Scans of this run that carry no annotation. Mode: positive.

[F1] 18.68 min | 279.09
69.33: 6; 79.14: 7; 79.40: 8; 84.95: 13; 88.54: 7; 104.89: 6; 119.22: 6; 119.82: 7; 130.96: 6; 144.58: 6; 149.02: 59; 152.57: 7; 190.30: 6; 193.50: 7; 201.04: 19; 238.10: 6; 247.07: 12; 279.09: 100

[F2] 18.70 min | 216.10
114.88: 3; 121.93: 3; 128.08: 4; 132.98: 4; 138.03: 5; 152.09: 6; 156.91: 9; 159.77: 7; 170.84: 14; 171.82: 6; 173.11: 7; 173.87: 100; 181.12: 3; 183.89: 12; 185.81: 7; 188.01: 4; 198.11: 35; 199.03: 14

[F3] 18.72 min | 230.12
146.84: 2; 162.06: 4; 173.88: 100; 174.45: 2; 185.83: 13; 188.03: 16; 197.93: 15; 201.83: 4; 212.12: 9; 212.91: 5

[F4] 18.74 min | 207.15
71.95: 12; 72.99: 2; 88.94: 40; 90.87: 4; 128.95: 7; 132.89: 67; 144.94: 54; 147.07: 5; 148.91: 3; 150.96: 100; 161.08: 3; 164.93: 12; 174.84: 57; 177.25: 3; 179.26: 2; 189.09: 22; 190.96: 3; 198.03: 2

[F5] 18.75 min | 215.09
84.81: 13; 105.96: 5; 112.85: 2; 115.07: 6; 138.98: 2; 140.82: 16; 151.07: 8; 158.88: 11; 168.93: 3; 170.72: 100; 182.88: 32; 184.95: 8; 186.75: 20; 196.96: 3; 200.90: 5

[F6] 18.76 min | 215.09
84.96: 17; 112.92: 7; 126.97: 4; 130.93: 9; 140.92: 18; 144.98: 3; 158.93: 100; 176.94: 3

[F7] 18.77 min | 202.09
123.94: 22; 128.86: 5; 131.97: 10; 145.88: 100; 169.88: 38; 174.12: 2; 184.14: 6; 185.02: 10

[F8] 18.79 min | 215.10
84.75: 11; 105.97: 4; 114.88: 4; 138.84: 3; 140.78: 11; 151.05: 7; 158.92: 10; 168.93: 2; 170.79: 100; 182.86: 26; 184.92: 6; 186.85: 23; 196.95: 2; 200.83: 5

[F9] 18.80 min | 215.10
84.96: 28; 112.92: 8; 116.98: 3; 126.97: 6; 130.93: 12; 140.92: 19; 144.98: 3; 158.93: 100; 176.94: 3

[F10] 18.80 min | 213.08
71.97: 34; 77.95: 16; 82.92: 20; 88.00: 14; 106.77: 8; 109.00: 4; 135.07: 5; 137.10: 6; 139.00: 11; 141.01: 16; 152.77: 51; 154.83: 7; 159.00: 6; 164.98: 7; 167.03: 10; 171.15: 33; 181.03: 100; 195.16: 21

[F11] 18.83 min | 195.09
80.89: 2; 89.03: 3; 126.97: 7; 130.73: 4; 133.01: 12; 137.94: 75; 151.09: 4; 153.26: 3; 162.76: 100; 166.70: 4; 177.06: 21

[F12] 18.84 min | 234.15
108.92: 5; 117.10: 5; 134.09: 4; 146.06: 23; 147.13: 4; 148.01: 34; 149.07: 5; 157.80: 7; 159.95: 21; 171.97: 7; 174.89: 13; 176.14: 16; 188.02: 30; 190.11: 8; 202.06: 10; 206.07: 16; 216.26: 11; 217.05: 100

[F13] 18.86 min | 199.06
71.79: 23; 74.00: 6; 84.85: 38; 99.08: 2; 110.97: 9; 124.90: 16; 125.88: 49; 127.62: 4; 135.09: 15; 138.04: 4; 139.14: 5; 142.94: 13; 152.94: 11; 154.80: 49; 166.80: 100; 168.99: 3; 170.88: 10; 181.06: 22

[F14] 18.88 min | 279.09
148.85: 23; 200.96: 100; 204.78: 38; 211.03: 2; 219.09: 3; 223.15: 3; 232.95: 3; 246.91: 28; 261.12: 3

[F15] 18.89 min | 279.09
52.91: 7; 61.39: 6; 72.09: 6; 81.21: 7; 84.96: 8; 86.07: 6; 97.38: 6; 108.96: 6; 116.98: 15; 149.02: 60; 183.63: 6; 201.05: 15; 219.06: 9; 232.99: 6; 247.07: 12; 257.24: 7; 269.73: 7; 279.09: 100

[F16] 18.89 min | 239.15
77.88: 4; 89.02: 5; 90.91: 20; 114.96: 5; 119.06: 5; 133.07: 5; 146.97: 6; 164.55: 5; 167.18: 4; 170.85: 16; 181.96: 100; 182.95: 10; 193.15: 5; 195.12: 28; 206.87: 85; 209.06: 16; 221.02: 48; 224.77: 7

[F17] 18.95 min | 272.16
109.64: 4; 123.12: 5; 148.04: 4; 149.04: 3; 165.88: 8; 168.03: 5; 171.13: 27; 171.78: 4; 179.15: 8; 184.13: 6; 199.04: 100; 212.97: 4; 225.85: 8; 226.92: 10; 240.04: 20; 244.00: 5; 253.96: 6; 255.01: 11

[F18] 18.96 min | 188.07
82.98: 5; 87.80: 3; 89.19: 3; 101.95: 4; 113.87: 4; 127.91: 5; 129.03: 3; 130.08: 2; 132.06: 20; 141.94: 4; 145.89: 100; 155.95: 13; 160.21: 3; 169.98: 25; 171.10: 21; 173.04: 18

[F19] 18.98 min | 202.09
105.00: 3; 106.88: 3; 123.74: 12; 141.98: 5; 142.92: 4; 145.87: 100; 159.12: 2; 159.80: 2; 166.01: 3; 170.02: 38; 173.90: 8; 184.04: 16; 185.02: 22

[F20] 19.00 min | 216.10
84.81: 5; 107.01: 5; 133.07: 7; 152.04: 4; 154.12: 4; 156.85: 15; 159.88: 11; 169.92: 7; 171.10: 25; 171.87: 24; 173.40: 33; 173.90: 100; 183.94: 21; 185.82: 7; 187.92: 20; 198.07: 40; 198.90: 38; 202.00: 6

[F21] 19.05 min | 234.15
92.90: 4; 99.00: 3; 104.84: 4; 126.21: 3; 146.03: 18; 148.04: 19; 158.09: 4; 160.06: 13; 172.17: 2; 174.07: 3; 175.07: 19; 176.00: 19; 186.03: 3; 188.05: 20; 201.98: 13; 206.04: 14; 216.33: 3; 216.97: 100

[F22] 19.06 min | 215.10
82.90: 2; 84.91: 13; 105.95: 3; 114.84: 5; 138.84: 4; 140.72: 19; 150.94: 6; 158.89: 13; 168.86: 2; 170.79: 100; 182.80: 28; 184.89: 6; 186.91: 23; 200.74: 4

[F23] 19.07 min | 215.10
84.96: 30; 112.92: 9; 116.98: 5; 126.97: 5; 130.93: 12; 140.92: 18; 144.98: 3; 158.93: 100; 176.94: 4

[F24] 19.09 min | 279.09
148.90: 26; 200.88: 100; 204.05: 3; 204.86: 33; 210.94: 3; 233.08: 8; 246.89: 38; 261.13: 2

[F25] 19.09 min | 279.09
51.89: 7; 66.82: 7; 84.95: 16; 85.68: 7; 106.99: 7; 109.79: 7; 116.98: 12; 128.44: 7; 149.02: 62; 178.63: 7; 190.89: 6; 201.05: 14; 203.53: 6; 214.91: 8; 219.05: 7; 247.08: 9; 247.56: 6; 279.09: 100

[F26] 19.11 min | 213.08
71.95: 29; 77.92: 14; 82.74: 25; 88.10: 12; 96.97: 19; 108.99: 11; 128.85: 10; 131.25: 28; 135.00: 12; 137.29: 8; 140.96: 9; 152.74: 51; 155.05: 29; 166.96: 22; 171.02: 18; 180.94: 100; 195.14: 66; 198.88: 8

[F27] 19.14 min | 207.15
71.94: 12; 88.95: 66; 90.88: 18; 107.07: 3; 119.03: 4; 128.97: 4; 132.95: 60; 137.12: 4; 138.90: 4; 144.94: 66; 150.98: 100; 160.86: 5; 163.14: 5; 164.98: 5; 174.82: 46; 176.80: 2; 189.04: 11; 190.25: 5

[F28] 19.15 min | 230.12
173.92: 100; 185.75: 12; 186.84: 3; 187.98: 7; 197.89: 12; 201.86: 5; 212.14: 3; 213.10: 6

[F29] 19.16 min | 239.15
72.03: 19; 90.88: 11; 133.26: 6; 136.87: 6; 171.10: 5; 179.07: 5; 182.06: 100; 183.00: 7; 192.97: 21; 195.01: 49; 202.91: 7; 205.16: 4; 206.89: 72; 207.71: 4; 209.09: 7; 211.21: 3; 221.12: 25; 224.46: 18

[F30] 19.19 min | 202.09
90.92: 2; 123.93: 11; 131.96: 13; 145.86: 100; 166.22: 4; 169.80: 32; 173.99: 11; 184.17: 4; 184.87: 5

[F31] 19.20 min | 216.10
107.04: 4; 133.00: 4; 138.20: 7; 154.90: 3; 156.99: 7; 158.87: 6; 170.08: 3; 170.93: 21; 171.88: 20; 172.52: 4; 173.03: 10; 173.93: 100; 181.29: 4; 183.91: 12; 185.87: 7; 188.05: 10; 198.06: 19; 199.11: 17

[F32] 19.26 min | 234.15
83.87: 2; 119.92: 6; 145.97: 17; 147.95: 19; 157.98: 3; 159.76: 6; 174.08: 2; 174.95: 12; 176.09: 13; 188.01: 21; 193.08: 5; 202.04: 6; 204.98: 4; 206.03: 24; 216.25: 6; 216.99: 100; 218.11: 3; 224.86: 3

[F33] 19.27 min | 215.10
84.93: 11; 106.00: 3; 112.85: 3; 114.77: 9; 140.80: 20; 151.10: 7; 158.74: 16; 168.97: 3; 170.73: 100; 171.77: 3; 182.86: 38; 184.93: 8; 186.02: 2; 186.77: 31; 196.94: 2; 200.96: 3

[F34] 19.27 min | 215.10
84.96: 29; 112.92: 8; 126.97: 3; 130.93: 11; 140.92: 20; 144.98: 2; 158.93: 100; 176.94: 3

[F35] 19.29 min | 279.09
148.87: 21; 200.90: 100; 204.08: 2; 204.81: 36; 210.96: 3; 223.22: 2; 232.99: 4; 246.88: 35; 261.09: 5

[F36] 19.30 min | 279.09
53.55: 7; 55.47: 7; 79.69: 7; 84.95: 16; 101.00: 12; 111.58: 7; 116.74: 7; 116.98: 18; 117.03: 7; 124.01: 7; 130.96: 8; 149.02: 63; 156.97: 8; 201.05: 20; 214.91: 9; 270.58: 8; 275.65: 7; 279.09: 100

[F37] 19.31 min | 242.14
84.83: 2; 142.04: 6; 158.02: 44; 163.13: 23; 164.12: 4; 182.04: 5; 185.92: 100; 186.53: 7; 195.91: 10; 198.10: 31; 200.08: 92; 208.98: 14; 210.04: 60; 212.06: 8; 214.11: 4; 215.08: 2; 224.12: 19; 224.98: 27

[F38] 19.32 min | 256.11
87.99: 11; 102.04: 6; 150.04: 3; 211.28: 4; 218.07: 3; 223.99: 100; 238.41: 2; 239.07: 19

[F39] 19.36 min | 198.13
84.84: 57; 91.28: 21; 99.09: 22; 113.94: 28; 122.11: 11; 124.00: 30; 125.01: 46; 130.00: 34; 151.89: 50; 155.01: 43; 163.05: 15; 164.61: 14; 165.93: 82; 168.00: 36; 170.09: 95; 171.05: 13; 180.02: 100; 181.00: 37

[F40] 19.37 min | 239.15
71.89: 9; 77.73: 4; 91.02: 13; 122.79: 4; 132.95: 5; 151.20: 7; 152.91: 6; 160.96: 4; 171.11: 20; 177.09: 8; 180.73: 6; 182.02: 100; 183.01: 4; 192.81: 5; 195.17: 37; 203.12: 10; 207.01: 79; 221.05: 40

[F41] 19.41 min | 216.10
110.01: 3; 121.01: 3; 141.02: 4; 142.87: 2; 146.01: 3; 156.97: 12; 170.95: 32; 171.85: 14; 173.08: 6; 173.93: 100; 181.14: 5; 183.77: 8; 187.86: 7; 198.09: 20; 198.97: 23

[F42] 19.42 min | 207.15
71.97: 16; 88.88: 37; 90.96: 5; 101.01: 5; 106.95: 4; 132.90: 56; 136.07: 3; 136.93: 6; 145.00: 38; 149.13: 2; 150.93: 100; 160.98: 9; 163.01: 9; 165.12: 8; 174.89: 55; 178.69: 5; 188.97: 5; 190.07: 2

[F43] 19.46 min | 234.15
90.84: 6; 119.03: 16; 128.96: 4; 132.84: 4; 145.93: 15; 147.99: 26; 157.95: 7; 160.11: 25; 172.07: 4; 175.21: 14; 175.96: 21; 186.97: 17; 188.08: 34; 192.04: 12; 201.79: 12; 206.17: 56; 215.91: 18; 216.99: 100

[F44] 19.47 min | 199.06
71.96: 20; 84.78: 20; 99.96: 5; 111.12: 4; 112.87: 6; 124.91: 20; 125.90: 41; 128.05: 3; 134.97: 6; 137.97: 5; 143.09: 5; 151.79: 4; 152.95: 4; 154.86: 34; 157.15: 3; 166.80: 100; 170.87: 11; 181.08: 12

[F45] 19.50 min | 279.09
148.88: 23; 200.88: 100; 204.81: 46; 218.83: 3; 223.17: 3; 232.90: 4; 246.99: 35; 261.01: 4

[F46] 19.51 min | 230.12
139.12: 2; 170.20: 2; 173.94: 100; 185.91: 10; 186.99: 3; 187.91: 12; 197.84: 9; 202.02: 6; 212.17: 7; 213.11: 12

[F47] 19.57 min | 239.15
72.07: 12; 77.87: 3; 90.94: 7; 108.99: 7; 126.37: 4; 132.90: 5; 150.64: 5; 165.12: 5; 171.09: 9; 181.03: 11; 182.04: 100; 192.96: 3; 195.08: 30; 196.92: 5; 203.07: 12; 206.97: 62; 208.94: 7; 220.95: 42

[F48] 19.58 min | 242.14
81.04: 3; 142.09: 5; 158.02: 41; 162.89: 19; 167.89: 4; 185.90: 100; 192.20: 5; 195.82: 8; 198.07: 11; 198.75: 8; 199.97: 71; 209.03: 3; 209.84: 19; 211.98: 3; 223.41: 13; 224.00: 14; 225.21: 31; 231.79: 5

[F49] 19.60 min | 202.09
101.96: 2; 123.97: 22; 125.26: 5; 132.01: 8; 137.83: 2; 144.13: 3; 145.82: 100; 156.89: 6; 169.95: 53; 174.07: 7; 183.96: 21; 184.88: 17

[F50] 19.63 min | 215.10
84.80: 10; 105.93: 4; 114.82: 6; 140.78: 21; 151.03: 5; 158.93: 17; 168.90: 5; 170.72: 100; 182.89: 24; 185.02: 9; 186.80: 29; 196.92: 4; 200.77: 3

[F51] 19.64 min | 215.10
84.96: 17; 101.00: 2; 112.92: 7; 116.98: 4; 126.97: 3; 130.93: 9; 140.92: 18; 144.98: 3; 158.93: 100; 176.94: 3

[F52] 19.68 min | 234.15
98.94: 3; 124.05: 3; 134.95: 3; 146.06: 14; 147.92: 23; 159.00: 3; 160.01: 19; 175.12: 18; 176.05: 16; 177.04: 3; 188.07: 37; 200.99: 4; 201.94: 18; 205.00: 5; 205.89: 24; 216.00: 6; 216.97: 100; 217.95: 4

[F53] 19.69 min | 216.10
114.87: 2; 139.00: 3; 147.04: 2; 152.18: 9; 156.91: 14; 160.95: 2; 170.99: 28; 171.90: 6; 172.99: 7; 174.00: 100; 181.09: 3; 183.99: 22; 185.86: 4; 188.03: 11; 198.13: 9; 199.07: 18; 200.88: 2

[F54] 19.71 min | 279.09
148.87: 27; 173.06: 2; 200.90: 100; 204.26: 3; 204.86: 40; 211.03: 3; 222.82: 3; 232.99: 4; 246.90: 39; 261.05: 4

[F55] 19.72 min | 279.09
53.21: 7; 61.85: 7; 82.32: 6; 84.95: 12; 91.51: 7; 101.00: 15; 110.31: 7; 116.98: 7; 122.10: 8; 137.37: 7; 141.59: 6; 149.02: 60; 166.39: 7; 201.05: 14; 246.68: 7; 247.07: 10; 247.93: 7; 279.09: 100

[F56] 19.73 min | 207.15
71.90: 11; 86.96: 2; 88.86: 46; 90.92: 15; 92.81: 2; 100.99: 7; 106.94: 7; 119.05: 3; 128.84: 8; 131.10: 3; 132.88: 56; 144.96: 48; 150.91: 100; 164.96: 16; 174.82: 51; 189.08: 25; 189.74: 3; 191.82: 3

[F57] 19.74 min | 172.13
71.95: 3; 84.96: 16; 88.90: 20; 90.09: 15; 95.04: 3; 96.95: 3; 112.96: 6; 115.11: 3; 126.02: 20; 127.06: 3; 127.83: 7; 138.92: 4; 139.90: 100; 141.08: 9; 143.98: 7; 154.09: 16; 155.03: 85

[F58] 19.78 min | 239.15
71.98: 12; 78.23: 4; 88.91: 4; 90.98: 22; 132.97: 4; 147.06: 5; 162.95: 10; 171.00: 8; 181.04: 4; 182.11: 100; 183.12: 8; 192.26: 5; 192.99: 13; 195.06: 38; 196.15: 4; 197.05: 7; 206.99: 67; 220.98: 28

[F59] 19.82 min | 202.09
123.98: 13; 131.98: 8; 142.71: 5; 145.03: 2; 145.84: 100; 169.75: 23; 171.86: 2; 184.17: 5; 184.80: 14

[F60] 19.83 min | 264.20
176.21: 6; 186.22: 9; 187.16: 6; 190.90: 4; 199.21: 2; 200.04: 2; 217.06: 2; 219.06: 36; 219.92: 4; 221.96: 12; 231.25: 9; 231.84: 100; 246.11: 76; 247.01: 6; 249.40: 4; 249.98: 7; 264.04: 3

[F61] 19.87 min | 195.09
80.84: 3; 84.90: 3; 88.95: 8; 127.16: 8; 131.00: 3; 132.83: 6; 136.12: 3; 137.97: 70; 148.82: 7; 150.87: 3; 153.06: 3; 162.84: 100; 164.87: 2; 167.10: 2; 176.87: 15

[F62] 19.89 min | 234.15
99.00: 3; 119.93: 18; 123.50: 3; 133.92: 3; 146.05: 21; 147.98: 47; 158.18: 4; 159.08: 4; 160.05: 17; 174.96: 25; 176.06: 21; 187.97: 27; 192.22: 5; 201.96: 13; 204.94: 3; 206.02: 23; 216.03: 4; 216.98: 100

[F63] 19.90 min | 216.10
96.90: 4; 106.94: 4; 133.54: 2; 151.94: 7; 156.94: 5; 159.82: 8; 171.11: 17; 171.87: 6; 173.04: 7; 173.88: 100; 183.90: 17; 185.74: 7; 187.80: 6; 197.95: 23; 198.97: 18; 201.06: 2

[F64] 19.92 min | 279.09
148.85: 23; 200.95: 100; 204.80: 33; 219.06: 4; 223.04: 4; 233.08: 5; 246.95: 27; 261.11: 2

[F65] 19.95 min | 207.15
71.82: 24; 88.92: 35; 90.89: 13; 100.97: 9; 106.99: 3; 119.16: 3; 132.90: 47; 144.94: 26; 150.25: 3; 150.92: 100; 161.83: 8; 163.23: 2; 164.94: 14; 174.88: 37; 178.91: 3; 189.04: 8; 189.99: 6

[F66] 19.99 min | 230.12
133.07: 3; 150.92: 2; 155.89: 4; 162.06: 3; 173.99: 100; 183.92: 3; 185.82: 4; 187.98: 14; 197.82: 14; 198.78: 3; 201.30: 2; 211.70: 5; 212.21: 9; 212.99: 10

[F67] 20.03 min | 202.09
71.88: 2; 84.81: 2; 96.12: 2; 97.18: 3; 123.82: 7; 132.03: 6; 141.89: 5; 145.83: 100; 168.97: 5; 169.96: 47; 173.92: 4; 184.03: 13; 185.17: 2

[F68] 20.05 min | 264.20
101.00: 3; 150.37: 3; 163.20: 2; 163.83: 3; 190.04: 4; 191.09: 6; 200.12: 5; 207.13: 8; 214.56: 4; 215.07: 6; 217.83: 6; 219.17: 51; 222.08: 18; 231.85: 100; 233.96: 3; 245.99: 85; 246.96: 16; 249.85: 7

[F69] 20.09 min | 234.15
99.04: 4; 119.08: 6; 134.98: 4; 143.09: 5; 146.00: 32; 148.01: 54; 159.82: 15; 172.16: 7; 174.00: 7; 175.05: 24; 175.94: 12; 188.06: 35; 201.83: 8; 205.11: 5; 206.12: 29; 216.55: 4; 217.09: 100; 218.11: 5

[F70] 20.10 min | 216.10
103.96: 7; 132.05: 3; 145.90: 3; 156.48: 8; 157.08: 3; 159.93: 8; 163.08: 4; 171.01: 36; 171.75: 9; 172.83: 14; 173.91: 100; 174.43: 5; 181.23: 7; 184.04: 12; 187.71: 7; 189.04: 3; 197.93: 6; 199.03: 27

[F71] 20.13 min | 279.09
148.87: 20; 200.94: 100; 204.74: 44; 210.81: 3; 218.95: 3; 233.02: 6; 246.94: 27; 261.06: 3

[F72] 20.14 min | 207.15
71.99: 19; 88.85: 64; 100.97: 11; 106.85: 5; 125.17: 6; 132.94: 55; 134.17: 5; 145.05: 53; 146.91: 5; 150.99: 100; 162.86: 5; 164.92: 19; 167.11: 3; 174.00: 7; 174.94: 47; 179.00: 14; 189.10: 28; 190.05: 4

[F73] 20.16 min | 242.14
102.01: 8; 130.96: 4; 141.87: 6; 157.96: 24; 163.00: 14; 171.95: 11; 178.04: 5; 185.30: 3; 185.83: 86; 194.57: 12; 197.75: 26; 198.29: 4; 199.97: 100; 210.09: 39; 211.99: 16; 213.91: 5; 223.96: 5; 224.81: 3

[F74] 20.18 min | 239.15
71.98: 12; 77.79: 3; 88.87: 3; 90.95: 10; 133.00: 6; 164.99: 6; 171.07: 4; 179.12: 6; 181.98: 100; 182.87: 4; 192.86: 6; 194.03: 4; 194.97: 35; 207.02: 84; 209.01: 10; 210.12: 3; 211.02: 9; 221.06: 64

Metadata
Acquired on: LTQ Orbitrap XL
Preparation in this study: LC-HRMS/MS on LTQ Orbitrap XL, positive electrospray ionization mode.
Study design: Non-target screening of polar organic contaminants in Swiss wastewater effluent using high resolution MS/MS.
Material: wastewater effluent
Method: positive mode, LTQ Orbitrap XL
Study: Characterising Swiss Wastewater with HR-MS/MS 2014
Repository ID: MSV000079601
